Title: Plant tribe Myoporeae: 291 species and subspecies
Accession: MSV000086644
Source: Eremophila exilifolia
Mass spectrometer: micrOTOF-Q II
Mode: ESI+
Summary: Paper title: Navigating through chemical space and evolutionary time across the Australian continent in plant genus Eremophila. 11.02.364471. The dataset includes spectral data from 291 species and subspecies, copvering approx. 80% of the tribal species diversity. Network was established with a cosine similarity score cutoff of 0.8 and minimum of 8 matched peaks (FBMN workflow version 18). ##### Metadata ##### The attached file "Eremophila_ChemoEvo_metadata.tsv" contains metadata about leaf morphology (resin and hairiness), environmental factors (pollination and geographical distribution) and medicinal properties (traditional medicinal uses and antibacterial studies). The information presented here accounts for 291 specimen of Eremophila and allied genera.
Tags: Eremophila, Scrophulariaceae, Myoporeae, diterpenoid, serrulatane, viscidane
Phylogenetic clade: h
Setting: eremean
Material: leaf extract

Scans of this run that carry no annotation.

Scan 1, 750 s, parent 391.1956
295.1725 231
267.1766 165
249.1560 100
203.1069 95
195.1171 110
185.0991 186
175.0733 141
171.1153 119
159.1214 133
157.1027 126
153.0192 129
145.1025 107
133.0998 327
131.0862 120
109.0646 99
105.0703 152
105.0324 999
77.0374 168

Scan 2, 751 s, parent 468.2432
331.1918 557
313.1800 565
296.1726 350
295.1659 999
285.1898 539
277.1603 278
267.1784 558
249.1616 180
215.1092 207
213.1248 189
211.1108 199
203.1059 371
185.0909 231
163.0776 212
159.1167 384
145.1027 176
133.1005 362
109.0640 204

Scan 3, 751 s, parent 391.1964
313.1817 251
295.1672 434
277.1594 228
267.1744 499
203.1052 261
199.1099 232
195.1129 270
185.1351 301
185.0959 255
159.1178 265
157.1002 572
145.0999 312
133.1022 538
119.0875 302
109.0656 296
107.0867 238
105.0711 391
105.0340 999

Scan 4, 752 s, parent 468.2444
331.1881 656
313.1782 688
296.1763 259
295.1693 999
285.1876 392
277.1576 356
267.1729 615
255.1356 290
239.1068 282
225.1295 209
213.1260 264
203.1086 276
185.0970 253
163.0760 303
159.1147 380
157.1008 346
145.1001 262
133.1019 373

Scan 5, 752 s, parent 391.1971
295.1672 690
277.1576 358
267.1724 561
249.1655 326
239.1074 351
203.1063 404
187.1098 413
185.1340 337
185.0974 677
159.1151 475
157.1001 605
145.1010 490
133.1002 717
119.0844 578
105.0679 526
105.0328 999
93.0696 332
81.0694 401

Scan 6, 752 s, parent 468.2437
331.1917 461
313.1787 559
296.1736 186
295.1690 999
285.1848 298
277.1596 236
269.1913 210
267.1739 424
249.1618 176
239.1055 222
215.1065 176
203.1063 249
187.1129 199
185.1320 178
159.1167 263
157.0999 258
133.0997 354
109.0631 163

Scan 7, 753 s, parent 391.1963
295.1681 999
267.1731 771
249.1647 538
203.1056 505
187.1125 416
185.0962 661
163.0749 412
159.1152 724
157.1008 873
145.1010 499
133.1010 953
131.0846 448
119.0840 659
109.0652 483
107.0857 455
105.0686 600
105.0328 618
93.0704 460

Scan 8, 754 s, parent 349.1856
255.1359 430
217.1239 401
191.1051 549
187.1119 443
185.0948 471
175.1092 400
175.0746 848
163.0741 999
157.1011 833
145.1023 828
133.1010 440
123.0797 531
121.0654 450
119.0868 389
109.0643 825
107.0849 480
105.0707 878
81.0693 510

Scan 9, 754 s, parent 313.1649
301.0682 92
300.0622 999
299.0547 44
285.0363 54
185.1284 58
185.0975 72
175.0747 41
159.0802 41
157.1004 112
145.0980 87
143.0857 57
133.0995 51
131.0859 46
119.0858 72
109.0651 78
107.0851 57
105.0695 108
81.0682 44

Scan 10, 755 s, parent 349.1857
295.1713 420
267.1689 351
217.1212 380
191.1059 485
185.0958 476
175.0770 707
163.0750 999
157.1019 541
147.0790 418
145.1023 641
123.0816 447
121.0646 425
119.0847 391
109.0657 572
107.0871 364
105.0707 641
93.0704 443
81.0695 450

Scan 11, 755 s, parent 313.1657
301.0667 114
300.0623 999
285.0436 65
213.1266 60
195.1174 87
185.0957 105
167.0871 78
159.1178 82
157.1004 184
147.0813 87
145.1028 141
123.0782 75
109.0676 103
107.0859 100
105.0686 132
93.0709 77
81.0692 108
79.0533 84

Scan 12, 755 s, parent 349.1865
295.1676 341
217.1216 309
187.1123 306
185.0962 469
175.0738 706
163.0752 999
159.1179 321
157.1021 514
147.0796 441
145.0992 638
133.0999 324
123.0793 375
119.0852 415
109.0648 704
107.0862 388
105.0697 650
93.0698 328
81.0707 441

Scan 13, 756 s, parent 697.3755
350.1996 97
349.1987 245
332.1952 188
331.1891 999
314.1790 172
313.1803 833
296.1754 95
295.1698 399
292.1599 49
291.1568 123
285.1866 110
273.1491 115
267.1693 68
255.1341 111
251.1257 61
233.1164 99
223.1343 51
181.0874 61

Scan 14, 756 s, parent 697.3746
350.2147 55
349.1976 249
332.1937 221
331.1900 999
314.1789 212
313.1808 809
296.1759 53
295.1685 444
292.1693 63
291.1595 111
285.1839 139
273.1525 134
267.1758 106
255.1388 103
251.1265 57
233.1187 84
205.1255 46
181.0849 59

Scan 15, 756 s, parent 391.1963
295.1715 607
277.1642 424
267.1721 811
249.1600 373
203.1073 383
199.1132 373
185.1292 614
185.0941 559
163.0752 435
159.1163 576
157.1004 887
145.1000 519
133.0992 999
119.0856 493
109.0665 412
107.0857 363
105.0698 642
81.0694 425

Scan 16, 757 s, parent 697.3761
349.1990 287
333.1972 57
332.1968 249
331.1888 999
314.1828 179
313.1809 885
296.1730 128
295.1672 511
292.1637 62
291.1562 189
285.1910 111
277.1584 54
273.1482 151
267.1766 63
255.1402 110
233.1152 67
205.1229 48
181.0836 64

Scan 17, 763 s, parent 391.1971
295.1684 576
267.1725 574
215.1034 367
185.1301 530
185.0960 552
163.0763 364
159.1170 630
157.0996 999
147.1139 451
145.0995 687
133.1014 992
131.0857 383
119.0872 465
109.0644 474
107.0853 507
105.0694 609
93.0704 480
81.0689 490

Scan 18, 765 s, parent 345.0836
331.0758 148
330.0729 999
329.0615 549
316.0488 78
315.0433 436
313.0607 226
312.1400 132
312.0594 796
288.0509 90
287.0952 169
287.0544 599
285.0728 100
284.1156 93
284.0693 100
282.0556 100
281.0424 330
175.0745 83
163.0590 76

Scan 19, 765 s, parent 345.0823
331.0771 193
330.0726 999
329.0642 614
316.0550 70
315.0486 366
313.0677 164
312.0626 978
311.0447 69
300.0545 127
288.0574 50
287.0537 396
284.0676 91
282.0424 139
281.0449 485
257.1221 69
143.0856 68
138.9286 53
93.0659 73

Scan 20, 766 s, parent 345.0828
332.0777 44
331.0745 172
330.0754 999
329.0666 606
316.0489 94
315.0509 423
313.0656 187
312.0627 820
311.0580 93
301.0641 56
300.0604 59
288.0563 57
287.0566 464
284.0676 85
283.0580 64
282.0500 52
281.0440 463
253.0505 50

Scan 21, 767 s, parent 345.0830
332.0737 21
331.0762 197
330.0728 999
329.0662 652
316.0534 70
315.0481 366
313.0659 161
312.0620 859
311.0583 43
300.0634 40
288.0565 82
287.0540 428
285.0719 25
284.0667 88
282.0466 63
281.0451 356
253.0501 42
135.0461 24

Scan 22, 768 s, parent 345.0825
332.0792 28
331.0752 149
330.0724 999
329.0651 640
316.0513 69
315.0499 331
314.0683 25
313.0673 156
312.0618 796
311.0542 57
301.0714 31
288.0598 67
287.0543 396
285.0663 26
284.0670 94
282.0484 53
281.0441 351
253.0472 31

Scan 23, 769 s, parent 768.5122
504.0853 44
394.2847 176
393.2854 635
378.2744 51
377.3551 50
377.2625 222
376.2585 999
365.1879 41
143.1230 57

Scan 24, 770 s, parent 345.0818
332.0840 31
331.0769 161
330.0722 999
329.0649 622
316.0532 45
315.0509 320
313.0653 166
312.0619 786
311.0549 52
301.0686 21
300.0593 53
288.0576 79
287.0548 412
284.0684 108
282.0444 77
281.0430 367
253.0478 40
135.0428 17

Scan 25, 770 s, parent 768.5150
395.2988 28
394.2856 180
393.2855 670
378.2571 23
377.2599 248
376.2580 999

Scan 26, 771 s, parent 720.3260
394.2773 46
376.2555 260
350.2161 45
346.1051 120
345.0987 999
149.0499 47

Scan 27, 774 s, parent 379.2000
377.2588 999
312.1586 63
311.1657 94
303.1850 129
294.1950 66
293.2900 59
293.2041 87
293.1558 92
284.1830 76
283.1641 90
265.1616 128
233.0943 56
210.1214 64
205.0905 58
195.1412 61
185.0868 81
163.1051 65
105.0708 62

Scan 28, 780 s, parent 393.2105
377.2593 264
376.2575 999
297.1867 79
279.1729 48
241.1222 48
191.1050 47
185.1440 67
175.1051 49
173.0634 70
159.1156 108
149.1309 46
149.0596 75
145.1039 54
131.0858 45
119.0826 66
107.0834 67
93.0679 57
81.0711 55

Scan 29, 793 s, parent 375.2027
333.2002 164
316.2016 147
315.2013 349
302.1844 210
297.1859 114
292.2034 121
269.1796 108
219.1379 118
201.1284 667
191.1417 274
173.1271 280
135.0825 120
121.1004 111
113.0949 152
96.0531 192
95.0490 999
83.0494 689
67.0527 246

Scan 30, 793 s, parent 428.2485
375.2251 371
333.2076 261
315.1995 620
297.1720 811
269.1867 200
255.1577 336
251.1778 204
237.1461 405
231.1336 207
219.1385 339
202.1325 214
201.1260 999
191.1422 436
175.1468 276
133.1010 226
119.0815 247
113.0957 642
95.0490 725

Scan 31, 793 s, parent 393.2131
377.2597 235
376.2601 999
315.1912 75
298.1783 85
297.1707 385
255.1609 86
251.1692 108
237.1469 153
220.1293 93
219.1388 421
209.1526 124
201.1266 287
192.1467 108
191.1411 406
175.1525 111
133.1004 155
119.0863 183
95.0480 300

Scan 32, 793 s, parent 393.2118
377.2634 333
376.2582 999
315.1981 109
297.1710 363
255.1560 149
251.1625 116
247.1331 109
237.1492 152
220.1422 92
219.1375 503
201.1263 446
192.1473 114
191.1437 578
175.1505 252
173.1287 118
133.1016 246
119.0882 224
95.0502 345

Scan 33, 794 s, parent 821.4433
394.2358 96
393.2279 621
376.2220 306
375.2157 999
358.2166 82
357.2000 173
334.2149 86
333.2085 210
315.1900 375
309.1696 300
305.2159 82
298.1780 85
297.1751 650
269.1869 90
205.1522 126
201.1306 88
175.1473 105
113.0972 235

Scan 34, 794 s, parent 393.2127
377.2641 350
376.2558 999
315.1955 178
298.1775 158
297.1689 621
255.1623 245
251.1621 181
219.1370 899
209.1524 183
203.1449 146
202.1300 173
201.1245 729
191.1445 770
175.1438 536
133.1022 457
119.0851 425
95.0493 812
83.0474 203

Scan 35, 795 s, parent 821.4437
394.2257 136
393.2244 531
376.2182 314
375.2165 999
357.2036 248
334.2095 74
333.2066 196
316.2052 77
315.1927 227
310.1646 101
309.1725 215
298.1913 85
297.1739 495
231.1356 90
205.1588 72
201.1274 99
175.1498 103
113.0976 154

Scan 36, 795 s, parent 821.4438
394.2355 137
393.2273 460
376.2237 264
375.2174 999
357.2074 135
334.2044 72
333.2076 270
323.1882 79
315.1936 207
309.1711 183
298.1707 145
297.1763 467
255.1629 76
205.1559 83
201.1285 178
175.1486 93
133.1012 54
113.0963 160

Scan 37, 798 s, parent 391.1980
376.2580 898
295.1716 421
285.1853 437
277.1588 374
267.1719 658
185.0966 491
159.1171 480
157.1031 567
145.1011 489
135.1169 668
133.0994 999
131.0847 376
119.0857 627
109.1033 512
107.0861 514
105.0704 594
93.0707 388
81.0698 422

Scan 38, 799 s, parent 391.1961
295.1694 701
285.1877 401
267.1749 802
239.1039 360
213.1251 398
185.0956 480
159.1147 751
157.0999 999
147.1167 367
145.1024 507
135.1168 398
133.1019 579
119.0861 570
109.0646 438
107.0850 423
105.0706 517
93.0694 433
81.0704 504

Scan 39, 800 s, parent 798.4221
409.2395 20
408.2395 108
393.2272 27
392.2161 210
391.2128 712
333.2413 20
333.1957 31
332.1925 266
331.1906 999
315.1986 13
314.1926 43
313.1834 142
295.1682 77
285.1845 33
269.1884 18
267.1720 24
163.0737 24
159.1145 15

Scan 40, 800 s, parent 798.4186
409.2430 17
408.2396 72
393.8113 11
393.2203 24
392.2127 157
391.2104 715
333.2010 21
332.1939 178
331.1896 999
314.1894 32
313.1812 152
296.2217 12
296.1732 18
295.1705 82
285.1901 21
269.1867 10
267.1735 36
163.0791 11

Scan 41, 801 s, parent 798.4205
409.2354 19
408.2394 82
393.2220 23
392.2138 206
391.3860 19
391.2128 677
333.1972 24
332.1921 216
331.1897 999
314.1796 37
313.1790 160
296.1693 18
295.1651 101
285.1932 29
269.1909 30
268.1778 12
267.1728 16
239.1785 11

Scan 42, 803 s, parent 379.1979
311.1656 203
294.1542 160
293.1531 696
284.1756 96
283.1681 289
265.1561 174
195.1022 116
191.1038 105
185.0978 123
175.0775 255
173.0945 183
164.0779 118
163.0757 999
147.0810 116
145.1012 112
121.0657 360
109.0650 127
93.0701 136

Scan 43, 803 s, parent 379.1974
311.1663 191
294.1558 133
293.1551 741
283.1692 347
265.1590 171
255.1691 93
255.1396 96
195.1022 123
191.1072 122
175.0749 283
173.0967 192
164.0782 150
163.0749 999
145.1004 160
135.0805 91
121.0648 387
109.0643 145
93.0713 113

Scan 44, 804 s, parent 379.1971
311.1643 215
294.1560 154
293.1538 687
283.1693 319
265.1575 171
195.1017 132
191.1056 93
185.0947 110
175.0752 269
173.0966 172
164.0793 112
163.0747 999
147.0801 101
145.1004 110
135.0803 87
121.0643 370
109.0649 134
93.0697 170

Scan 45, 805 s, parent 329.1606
293.1515 378
211.1170 218
185.0965 311
184.0817 240
175.0758 370
173.0937 280
161.0955 181
161.0571 206
157.1007 206
145.0994 391
135.0799 180
133.0997 339
121.0644 999
119.0845 238
109.0636 340
107.0855 248
105.0701 285
93.0706 319

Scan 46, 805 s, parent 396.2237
312.1679 123
311.1674 382
294.1569 179
293.1541 819
284.1768 102
283.1700 428
265.1614 113
255.1772 126
255.1427 141
203.1055 92
195.1010 242
191.1051 114
175.0746 303
173.0961 180
164.0798 136
163.0761 999
121.0652 261
109.0676 82

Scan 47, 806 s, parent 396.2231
312.1725 110
311.1652 458
294.1574 122
293.1533 804
283.1698 562
265.1554 150
255.1350 220
195.1000 245
191.1046 102
175.1094 100
175.0764 186
173.0935 200
164.0809 99
163.0755 999
121.1010 133
121.0649 281
109.0643 106
93.0688 93

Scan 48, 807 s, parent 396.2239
312.1652 159
311.1635 582
294.1606 185
293.1519 999
284.1747 112
283.1701 517
265.1602 171
255.1728 164
255.1396 113
195.1019 340
191.1057 142
175.0758 214
173.0939 145
163.0750 953
145.1007 118
135.0816 121
121.0643 308
93.0715 159

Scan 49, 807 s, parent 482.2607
331.1907 573
313.1773 625
295.1675 999
285.1877 322
277.1625 194
269.1852 170
267.1751 296
255.1414 211
249.1682 169
239.1774 159
239.1016 204
203.1060 420
185.1312 167
185.0986 168
159.1182 383
157.0989 214
133.1017 346
107.0828 156

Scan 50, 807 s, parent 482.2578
332.1908 156
331.1921 490
314.1814 170
313.1791 410
295.1676 999
285.1841 349
277.1630 222
269.1912 214
267.1731 519
255.1325 149
253.1268 162
249.1634 183
203.1047 205
185.1019 213
157.1005 218
145.1022 224
133.1035 293
107.0838 150

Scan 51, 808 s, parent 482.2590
331.1901 840
313.1794 562
296.1728 278
295.1696 999
285.1838 464
277.1648 240
269.1944 162
267.1721 596
239.1004 177
215.1045 162
203.1051 316
185.1246 165
185.0995 241
159.1166 388
157.1021 164
147.1137 172
133.1004 312
109.0641 227

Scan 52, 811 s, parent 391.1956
376.2658 507
295.1729 481
285.1837 330
267.1728 625
203.1084 388
187.1109 375
185.1259 342
185.0951 545
159.1152 537
157.0998 999
145.1001 406
133.1001 864
131.0829 481
109.0646 371
107.0841 420
105.0707 648
93.0687 406
81.0697 365

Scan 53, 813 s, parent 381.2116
313.1790 423
311.1645 228
295.1692 999
294.1562 192
293.1518 441
285.1855 301
284.1731 221
283.1674 489
267.1728 211
265.1592 292
215.1056 286
203.1066 229
187.1121 257
175.1108 310
175.0747 250
163.0764 210
121.0652 217
109.0647 196

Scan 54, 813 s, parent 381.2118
313.1793 417
311.1679 210
296.1732 195
295.1686 999
293.1520 318
285.1850 330
283.1712 249
265.1585 228
215.1073 186
203.1065 242
187.1122 199
175.1083 309
175.0750 333
163.0744 341
161.0970 164
147.0812 155
121.0648 232
109.0650 198

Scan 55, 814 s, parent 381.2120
314.1792 103
313.1790 458
296.1727 214
295.1682 999
293.1519 135
285.1848 323
283.1692 134
267.1730 130
265.1565 104
203.1062 150
187.1099 177
175.1086 185
175.0758 239
163.0755 212
147.0799 112
121.0648 173
109.0628 98
81.0699 120

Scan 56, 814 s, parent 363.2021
313.1803 250
296.1773 256
295.1678 999
285.1848 566
267.1745 293
217.0862 365
203.1049 261
187.1109 281
175.1067 393
175.0771 337
163.0753 456
161.0939 233
147.1145 186
147.0798 321
125.0960 172
121.0655 333
109.0631 204
95.0848 219

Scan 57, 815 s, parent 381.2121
314.1848 86
313.1776 389
296.1721 206
295.1681 999
293.1517 78
285.1845 339
267.1750 112
203.1067 113
187.1117 196
177.0911 89
175.1085 147
175.0742 260
163.0759 208
151.1122 89
137.0586 92
121.0661 108
95.0851 104
81.0699 74

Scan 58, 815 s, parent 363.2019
313.1842 497
295.1690 999
285.1846 764
267.1758 340
217.0842 380
187.1130 312
177.0942 201
175.1116 489
175.0750 441
163.0752 437
159.1156 193
147.0804 371
137.0624 248
121.0658 300
109.0638 218
95.0848 391
93.0703 233
81.0692 292

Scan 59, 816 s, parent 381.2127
314.1821 86
313.1794 404
296.1735 181
295.1694 999
285.1844 274
267.1740 124
217.0862 62
203.1063 108
187.1112 167
177.0919 93
175.1078 158
175.0763 241
163.0764 200
147.0801 89
137.0591 72
121.0646 105
109.0642 68
95.0861 71

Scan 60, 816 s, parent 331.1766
313.1826 294
296.1758 307
295.1672 999
267.1777 232
203.1053 291
187.1120 692
186.1051 270
177.0906 377
175.1111 261
175.0756 372
159.1156 226
157.1027 263
149.0973 237
121.0634 223
109.0638 317
105.0704 244
95.0855 282
81.0690 250

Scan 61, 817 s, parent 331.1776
313.1800 348
296.1723 242
295.1674 999
285.1840 254
267.1741 408
187.1107 657
186.1050 453
177.0896 444
175.1116 236
175.0738 444
159.1154 311
147.0805 248
133.0998 258
121.0654 294
109.0642 322
107.0837 239
105.0676 276
81.0701 260

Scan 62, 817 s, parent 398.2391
331.1942 73
314.1823 158
313.1801 662
296.1729 226
295.1688 999
286.1945 82
285.1840 387
267.1739 137
217.0858 95
203.1091 77
187.1118 85
177.0905 81
175.1069 96
175.0762 218
163.0769 206
151.1106 75
137.0586 81
121.0653 75

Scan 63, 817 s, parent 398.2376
314.1777 162
313.1805 686
296.1739 191
295.1689 999
286.1885 107
285.1836 372
267.1744 113
217.0929 54
203.1071 60
195.1066 58
187.1106 109
175.1088 104
175.0745 179
163.0762 145
151.1141 63
137.0611 87
121.0654 80
95.0855 65

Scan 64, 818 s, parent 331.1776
313.1783 319
296.1728 267
295.1682 999
285.1796 255
267.1739 270
187.1122 619
186.1044 294
177.0912 374
175.1069 389
175.0769 372
157.0989 227
147.0784 249
121.0632 253
107.0851 253
105.0692 214
95.0866 254
93.0677 221
81.0692 282

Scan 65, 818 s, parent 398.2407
314.1851 174
313.1795 673
296.1712 183
295.1681 999
286.1873 63
285.1871 378
267.1740 107
217.0857 56
203.1067 90
195.1037 66
187.1101 101
177.1220 66
177.0888 67
175.1064 88
175.0763 265
163.0755 202
151.1095 82
121.0638 79

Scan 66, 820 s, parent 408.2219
313.1825 209
295.1702 417
285.1817 189
267.1720 425
227.1076 173
225.1254 262
203.1046 179
191.0724 999
173.1334 144
173.0610 175
163.0766 392
159.1185 271
157.0977 169
147.1193 205
121.0992 492
109.1004 144
109.0643 251
107.0859 149

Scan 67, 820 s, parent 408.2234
313.1801 255
295.1724 537
285.1844 253
267.1745 352
215.1025 213
203.1068 203
192.0720 191
191.0711 999
187.1119 186
185.1274 176
163.0758 679
159.1157 306
157.1020 209
147.1133 270
145.1009 341
133.0979 285
121.0995 502
109.0624 236

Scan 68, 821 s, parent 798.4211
409.2431 54
408.2382 203
393.2177 58
392.2114 181
391.3371 38
391.2101 999
333.2001 50
332.1913 189
331.1881 808
314.1809 136
313.1813 499
296.1740 33
295.1713 208
268.1771 33
267.1724 62
239.1706 35
191.0702 53
165.0586 36

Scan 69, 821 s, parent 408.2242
313.1806 224
295.1703 504
285.1848 229
267.1729 516
253.1176 236
239.1811 188
203.1058 284
191.0734 999
185.1312 193
163.0752 620
161.0568 208
159.1180 298
147.1157 229
145.1023 242
133.1011 363
121.1014 324
109.0642 254
105.0690 198

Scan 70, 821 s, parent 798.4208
410.2534 31
409.2450 42
408.2378 250
393.2151 27
392.2140 230
391.2120 999
332.1925 192
331.1904 974
314.1891 81
313.1787 441
296.1709 30
295.1688 136
285.1787 44
269.1884 33
267.1774 56
239.1789 49
203.1034 26
191.0702 74

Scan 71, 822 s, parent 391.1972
295.1683 391
267.1727 494
253.1230 275
203.1053 245
199.1125 284
191.0702 999
185.1305 256
163.0745 865
159.1155 386
157.1009 309
147.1158 219
145.1011 277
135.0793 221
133.1006 345
121.1011 413
109.0644 333
105.0711 232
81.0696 247

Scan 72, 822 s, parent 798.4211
409.2475 47
408.2369 242
393.2168 54
392.2144 280
391.2106 999
373.2001 23
332.1917 185
331.1902 969
315.1894 29
314.1860 77
313.1782 552
296.1696 34
295.1659 168
285.1847 49
269.1952 36
267.1737 86
191.0728 58
159.1160 26

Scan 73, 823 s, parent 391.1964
295.1681 393
267.1733 444
253.1207 210
191.0704 999
163.0757 949
161.0606 270
159.1161 433
157.1008 316
147.1180 219
145.1014 304
135.0801 330
133.1008 455
121.1025 344
119.0843 303
107.0857 308
105.0703 311
93.0696 281
81.0690 229

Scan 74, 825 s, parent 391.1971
295.1701 425
267.1734 363
253.1241 349
203.1055 276
199.1136 272
191.0708 995
163.0767 999
159.1160 461
157.1003 364
147.1143 255
145.1001 475
135.0813 406
133.1021 309
121.1016 307
109.0641 268
107.0852 260
105.0699 322
81.0701 255
